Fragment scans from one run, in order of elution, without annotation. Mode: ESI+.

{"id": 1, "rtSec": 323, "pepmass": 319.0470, "masses": [88.0248,89.0271,116.0572,127.0570,128.0598,241.0278,281.0600], "heights": [23.14,7.35,12.18,100.00,15.10,5.98,4.44]}

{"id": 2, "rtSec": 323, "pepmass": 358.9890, "masses": [116.0567,117.0581,127.0579], "heights": [100.00,10.92,12.12]}

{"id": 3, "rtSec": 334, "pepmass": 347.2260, "masses": [77.0456,100.9868,118.0613,128.0445,132.0902,134.0889,134.1018,145.0906,158.0952,159.1075,169.0815,174.1309,175.1341,175.1491,177.1684,179.1287,181.0332,196.1092,219.0768,219.0964,220.1090,289.1954,291.1874,331.2192], "heights": [5.57,4.03,9.75,7.74,11.92,8.67,5.73,14.25,7.12,12.23,7.43,100.00,10.53,9.08,4.49,7.12,4.95,6.04,4.49,8.98,4.03,9.59,10.68,12.54]}

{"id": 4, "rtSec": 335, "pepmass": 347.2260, "masses": [106.0674,115.0556,118.0697,132.0831,145.0792,145.0898,158.1019,159.1056,174.1319,175.1376,301.1833,317.2116,331.2260], "heights": [9.78,6.88,11.21,20.09,4.19,4.69,8.39,14.39,100.00,6.83,4.00,9.95,4.50]}

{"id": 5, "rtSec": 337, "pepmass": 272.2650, "masses": [85.1041,87.0497,146.1030,212.2433,213.2458,230.2524,231.2546,254.2551], "heights": [5.64,7.64,7.88,35.69,11.46,100.00,20.63,5.76]}

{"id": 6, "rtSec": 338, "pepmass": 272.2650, "masses": [71.0871,86.0647,87.0464,90.0485,105.0732,212.2418,230.2525,231.2480,231.2601,231.2678,254.2547,255.1129], "heights": [14.07,4.00,5.31,4.00,6.07,16.08,100.00,8.35,4.93,5.01,8.70,4.35]}

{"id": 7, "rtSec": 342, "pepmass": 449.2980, "masses": [111.0467,127.0390,132.0803,142.0629,156.0801,158.1006,174.1315,199.1004,215.0923,301.1812,315.1903,316.1895,331.2241,332.2251,337.1705,338.1669,409.1810,449.2957], "heights": [1.21,1.40,1.77,1.64,1.25,4.48,5.79,1.81,1.36,1.00,11.18,1.22,23.25,3.27,3.96,1.09,1.48,100.00]}

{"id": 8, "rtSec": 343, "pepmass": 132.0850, "masses": [77.0420,87.0263,88.0316,89.0428,90.0492,91.0580,93.0610,100.0339,104.0594,105.0696,106.0711,107.0705,113.0435,115.0525,116.0549,117.0605,118.0679,119.0748,130.0692], "heights": [15.80,9.25,5.80,34.77,31.93,13.02,10.44,4.34,6.35,11.13,10.80,4.38,6.81,7.15,9.53,100.00,10.53,15.26,11.28]}

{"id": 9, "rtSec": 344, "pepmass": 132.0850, "masses": [77.0400,78.0425,79.0583,89.0417,90.0491,91.0559,93.0607,100.0342,103.0572,105.0748,106.0690,115.0581,116.0544,117.0601,118.0662,119.0740,130.0679], "heights": [15.83,5.56,4.59,43.58,27.64,14.62,9.51,4.55,6.41,10.59,13.28,9.86,4.74,100.00,21.52,9.44,17.79]}

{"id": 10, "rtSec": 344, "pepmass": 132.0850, "masses": [77.0424,89.0419,90.0486,91.0578,93.0605,100.0309,105.0721,106.0697,115.0563,117.0601,118.0659,130.0680], "heights": [12.19,28.71,27.51,20.42,9.97,4.09,8.01,8.62,16.38,100.00,11.22,15.88]}

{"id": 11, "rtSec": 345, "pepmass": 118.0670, "masses": [63.0265,65.0415,77.0405,85.0087,89.0422,90.0473,91.0572,92.0612,100.0338,114.0383,118.0678], "heights": [5.89,4.16,12.15,4.38,90.04,34.52,100.00,6.31,4.17,7.71,16.16]}

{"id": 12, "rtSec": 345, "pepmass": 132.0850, "masses": [77.0414,79.0583,80.0558,88.0328,89.0421,90.0494,91.0557,93.0612,100.0322,103.0574,104.0598,105.0686,106.0695,115.0551,117.0611,118.0660,119.0725,123.0591,124.9731,130.0691,132.0833], "heights": [13.50,4.36,4.08,7.88,47.17,33.96,21.83,7.72,5.58,11.76,5.71,7.01,4.57,20.21,100.00,22.28,13.59,4.28,4.04,21.18,10.27]}

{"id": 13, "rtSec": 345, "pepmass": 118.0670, "masses": [65.0416,77.0411,89.0415,90.0487,91.0560,116.0571,118.0683], "heights": [8.51,11.76,90.23,38.94,100.00,5.74,23.50]}

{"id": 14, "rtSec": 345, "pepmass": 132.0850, "masses": [77.0426,89.0423,90.0494,91.0573,103.0569,105.0692,106.0694,115.0543,116.0538,117.0609,118.0589,118.0708,119.0764,130.0697,132.0846], "heights": [20.75,44.65,39.45,15.14,6.87,6.71,27.27,12.43,10.60,100.00,4.27,11.57,12.52,22.35,5.80]}

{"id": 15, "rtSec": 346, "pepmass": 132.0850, "masses": [77.0405,79.0578,89.0409,89.0537,90.0492,93.0589,102.0452,103.0580,106.0706,115.0579,116.0514,117.0606,118.0661,119.0760,130.0699,132.0843], "heights": [8.67,9.85,26.86,7.14,28.81,8.37,4.19,4.14,13.70,12.07,5.52,100.00,21.42,7.83,25.12,10.89]}

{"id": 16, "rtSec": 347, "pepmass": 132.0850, "masses": [77.0403,89.0412,90.0482,91.0568,92.0382,102.0408,103.0581,104.0570,106.0678,115.0580,116.0557,117.0597,118.0656,130.0683], "heights": [16.71,50.05,34.81,14.48,7.49,4.70,5.93,5.31,10.39,9.61,7.21,100.00,18.05,33.37]}

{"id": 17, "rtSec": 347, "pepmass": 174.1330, "masses": [77.0415,89.0415,90.0481,91.0574,92.0594,93.0603,94.0680,102.0454,103.0566,104.0537,106.0684,110.0521,115.0566,116.0571,117.0612,118.0683,119.0745,122.0581,123.0604,127.0577,128.0612,129.0697,130.0686,131.0755,132.0842,141.0679,142.0700,143.0770,144.0843,145.0902,154.0688,156.0844,157.0906,158.1006,159.1062,168.0853], "heights": [14.69,11.08,8.67,100.00,7.11,20.30,5.69,5.04,7.24,7.34,22.88,8.43,33.11,13.15,91.65,79.49,16.76,6.72,5.72,10.75,11.74,5.67,71.83,24.78,23.67,8.03,7.54,30.52,91.41,14.54,5.50,8.47,6.30,46.95,8.81,12.67]}

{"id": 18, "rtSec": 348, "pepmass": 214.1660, "masses": [91.0570,104.0558,106.0684,110.0508,115.0574,117.0575,118.0687,119.0750,124.0689,129.0714,130.0687,131.0752,132.0857,134.1000,143.0729,144.0840,145.0939,146.1001,154.0704,156.0852,157.0926,158.1008,159.1039,168.0824,170.1012,171.1115,172.1124,174.1301,176.0768,182.1043,184.1153,185.1180,189.0732,190.0797,198.1307,199.1411], "heights": [43.04,9.20,11.32,12.37,32.30,66.75,100.00,40.09,8.45,20.62,35.57,39.89,20.23,8.25,27.51,40.60,11.02,29.44,15.05,17.54,43.53,75.63,10.83,20.42,32.79,19.68,10.74,12.37,12.56,8.72,86.38,24.35,40.26,24.48,55.03,12.08]}

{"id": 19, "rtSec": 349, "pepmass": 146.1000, "masses": [62.9311,64.9296,65.0382,88.0378,89.0413,91.0580,93.0571,101.0416,102.0475,103.9584,105.9564,109.0483,109.1329,115.0605,117.0607,118.0638,120.0057,121.0557,123.0581,127.0586,128.0607,130.0626,130.0723,131.0742,142.0716,144.0865], "heights": [100.00,82.76,7.89,11.00,20.54,81.35,20.80,15.98,18.88,58.94,15.36,13.70,6.43,16.19,27.59,54.79,7.26,16.39,22.41,13.70,6.23,19.30,13.75,23.45,10.83,8.09]}

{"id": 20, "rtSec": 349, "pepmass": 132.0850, "masses": [65.0420,77.0409,82.0447,89.0359,89.0437,90.0476,91.0507,91.0580,92.0274,93.0582,93.0656,94.0660,100.0412,103.0576,104.0548,105.0676,105.0772,106.0594,106.0692,115.0581,116.0482,117.0606,119.0337,119.0465,119.0603,119.0791,126.0496,130.0723,132.0872], "heights": [9.35,25.56,8.97,10.63,26.71,32.25,4.20,6.30,4.39,4.96,4.39,4.39,5.53,8.78,11.83,5.34,5.53,5.34,4.20,4.20,4.58,100.00,5.73,7.44,8.97,18.70,4.39,19.47,4.96]}

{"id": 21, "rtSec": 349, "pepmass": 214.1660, "masses": [91.0567,93.0598,94.0672,104.0550,106.0670,115.0584,116.0517,117.0624,118.0680,119.0714,123.0601,124.0682,128.0656,130.0602,130.0700,131.0736,132.0828,134.0994,138.0804,143.0760,144.0827,146.1022,156.0849,157.0974,158.1010,159.1075,163.0578,165.0747,169.0955,170.1003,182.1026,184.1174,189.0754,190.0757,198.1340,199.1346], "heights": [43.51,14.62,11.13,11.75,44.38,32.35,18.85,39.75,100.00,18.02,11.50,19.63,24.00,14.39,49.24,52.73,20.46,15.25,10.63,13.12,20.72,39.26,13.38,16.37,59.38,10.63,10.88,25.49,21.25,27.37,21.37,70.75,15.12,18.51,37.13,23.10]}

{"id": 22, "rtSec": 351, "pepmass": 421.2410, "masses": [141.0927,141.9767,146.9841,203.0499,221.0605,247.1334,321.1472,421.2376], "heights": [4.90,6.23,100.00,11.07,50.59,4.20,54.88,14.43]}

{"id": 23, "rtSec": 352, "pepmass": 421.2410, "masses": [141.0937,146.9850,162.9489,203.0488,221.0615,321.1497,421.2386], "heights": [8.12,100.00,4.62,5.18,34.18,30.96,13.72]}

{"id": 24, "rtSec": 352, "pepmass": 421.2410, "masses": [141.0914,146.9856,147.9884,203.0475,221.0602,222.0607,321.1471,322.1521], "heights": [4.69,100.00,6.32,18.26,66.55,8.66,56.35,9.45]}

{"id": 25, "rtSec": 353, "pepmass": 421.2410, "masses": [141.0904,146.9860,203.0515,221.0599,321.1516,421.2406], "heights": [6.98,100.00,4.74,36.45,29.42,7.73]}

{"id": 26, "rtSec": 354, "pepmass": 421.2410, "masses": [141.0911,146.9855,203.0477,221.0603,321.1494,322.1496,421.2402], "heights": [8.59,100.00,5.50,59.13,55.27,7.64,20.84]}

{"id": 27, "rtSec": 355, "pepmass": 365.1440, "masses": [81.0714,90.0619,93.0585,97.0695,113.0034,157.1035,163.1207,174.0106,178.0841,189.0611,195.9819,196.9969,197.9805,209.9958,210.1286,215.9899,226.0208,231.9447,233.9511,234.0894,235.9454,235.9586,238.0095,238.0220,238.1584,240.0215,241.0270,242.0229,247.9580,262.9857,271.9823,295.9391,302.3097,311.9651,313.9506,365.1418], "heights": [19.73,20.36,17.82,15.91,15.91,17.19,27.37,21.64,89.75,18.46,28.64,19.09,22.91,41.36,15.91,26.73,30.54,33.74,100.00,47.73,18.70,36.28,24.82,20.36,20.36,36.28,42.63,17.19,17.82,23.55,17.19,31.81,40.72,77.00,18.46,24.18]}

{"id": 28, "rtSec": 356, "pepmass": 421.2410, "masses": [132.0917,141.0920,146.9880,152.0811,162.9539,203.0512,221.0522,221.0638,255.2577,321.1482,321.1649], "heights": [14.99,21.22,100.00,4.03,4.27,5.65,5.88,13.13,4.03,20.83,6.40]}

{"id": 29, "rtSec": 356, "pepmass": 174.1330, "masses": [77.0400,89.0437,90.0472,91.0580,92.0578,93.0600,94.0695,102.0477,103.0605,104.0552,106.0711,110.0518,113.0374,115.0571,116.0592,117.0597,118.0703,119.0741,120.0806,122.0597,123.0592,127.0560,128.0638,130.0681,131.0752,132.0827,143.0777,144.0853,145.0895,150.0454,154.0726,156.0832,157.0944,158.1014,159.1080,168.0857], "heights": [12.57,11.29,15.89,63.62,12.63,16.24,6.34,5.63,13.10,6.40,15.06,7.45,5.65,45.61,10.65,91.85,45.63,19.01,14.61,5.94,15.48,22.06,12.48,53.17,34.11,20.90,36.08,100.00,21.59,5.06,6.52,4.66,10.94,39.28,9.31,8.44]}

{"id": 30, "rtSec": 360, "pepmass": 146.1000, "masses": [62.9303,64.9290,103.9527,103.9613,104.0054,105.9593,109.0694,115.0545,117.0575,117.0747], "heights": [100.00,27.91,12.19,53.03,5.69,45.58,4.43,7.11,6.95,6.32]}

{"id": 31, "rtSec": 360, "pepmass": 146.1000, "masses": [62.9322,62.9940,64.9317,67.0304,91.0546,100.0816,103.0574,103.9597,104.0641,105.9584,113.0399], "heights": [100.00,7.09,59.96,9.14,4.25,4.10,12.61,28.37,4.73,29.37,5.20]}

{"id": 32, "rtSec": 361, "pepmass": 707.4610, "masses": [365.1433,366.1446,499.1220,507.2831,707.4656], "heights": [20.59,4.67,0.97,3.38,100.00]}

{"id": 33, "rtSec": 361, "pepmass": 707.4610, "masses": [365.1432,366.1440,507.2817,707.4655], "heights": [22.74,4.13,1.15,100.00]}

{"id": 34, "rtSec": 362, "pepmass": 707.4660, "masses": [174.1351,243.1042,365.1415,366.1525,463.2678,507.2872,509.2974,654.7170,707.4651], "heights": [0.90,1.43,21.85,3.12,1.14,1.00,0.97,1.00,100.00]}

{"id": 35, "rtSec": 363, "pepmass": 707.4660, "masses": [163.0767,174.1385,365.1429,365.1678,366.1462,486.3399,507.2754,508.2620,523.6227,555.7119,707.4673], "heights": [0.88,1.07,20.08,3.62,2.19,1.12,1.83,1.59,0.98,1.24,100.00]}

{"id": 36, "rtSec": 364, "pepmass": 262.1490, "masses": [131.0821,133.9179,145.0954,146.0967,173.0849,186.0971,187.1056,202.1282,203.1355,206.0828,219.0985,232.1024,246.1198,247.1231,248.1371,262.1503], "heights": [4.44,4.12,4.97,4.37,10.31,12.00,31.57,6.56,17.94,5.92,5.76,16.78,100.00,41.28,4.97,28.71]}

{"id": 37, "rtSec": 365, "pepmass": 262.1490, "masses": [145.0685,146.0654,146.1000,173.0867,186.0970,187.1043,203.1371,204.1405,232.1048,246.1193,247.1232,248.1333,262.1514], "heights": [4.95,5.37,4.90,6.74,14.56,18.95,18.80,4.38,7.28,100.00,40.60,6.32,25.12]}

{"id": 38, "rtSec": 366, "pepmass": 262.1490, "masses": [67.0582,106.0705,146.0706,146.0963,147.0695,158.1070,160.1190,186.0953,187.1055,188.1099,192.9667,203.1335,205.0829,206.0824,232.1012,246.1201,247.1231,248.1265,262.1463], "heights": [6.07,4.69,6.23,8.84,4.76,5.99,5.61,20.14,13.53,12.45,4.30,12.15,9.45,8.84,13.38,100.00,33.79,6.46,40.04]}

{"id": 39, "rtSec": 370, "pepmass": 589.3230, "masses": [68.0257,111.0474,112.0518,113.0567,114.0564,127.0450,129.0518,141.0575,142.0639,155.0670,156.0857,169.7917,171.0684,198.1031,200.1080,215.0932,243.1241,244.1303,259.1176,259.1391,262.1371,276.0481,287.1492,308.1558,331.2331,336.1758,341.9564,365.1443,365.4040,387.2881,407.8633,423.2162,449.3301,518.7676,551.3370,589.3223], "heights": [0.99,1.29,4.08,0.88,1.25,3.02,1.25,0.92,1.91,2.76,1.80,2.54,4.56,0.85,3.71,1.47,4.60,1.07,1.69,0.92,0.88,0.88,1.77,0.85,1.73,0.85,0.85,2.10,1.14,0.99,0.96,0.88,0.96,1.77,0.88,100.00]}

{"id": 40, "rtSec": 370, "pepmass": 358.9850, "masses": [59.9925,88.0248,91.0556,97.0701,105.0300,116.0545,133.9987,151.0845,157.0957,164.9268,209.8844,210.9401,257.1715,258.9042,298.2724,303.1453,320.2573], "heights": [13.73,84.91,11.37,4.73,6.79,100.00,9.31,4.14,6.50,4.14,5.47,5.17,12.26,4.14,6.65,5.61,4.87]}

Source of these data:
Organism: Bacillus velezensis
MS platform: Xevo G2 Q-Tof
Preparation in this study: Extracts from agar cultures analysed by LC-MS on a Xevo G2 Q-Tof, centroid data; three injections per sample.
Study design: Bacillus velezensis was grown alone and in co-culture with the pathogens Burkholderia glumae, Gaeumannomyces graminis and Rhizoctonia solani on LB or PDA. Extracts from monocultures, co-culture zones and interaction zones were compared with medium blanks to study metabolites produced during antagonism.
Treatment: monoculture (no co-culture partner)
Medium: PDA
Study: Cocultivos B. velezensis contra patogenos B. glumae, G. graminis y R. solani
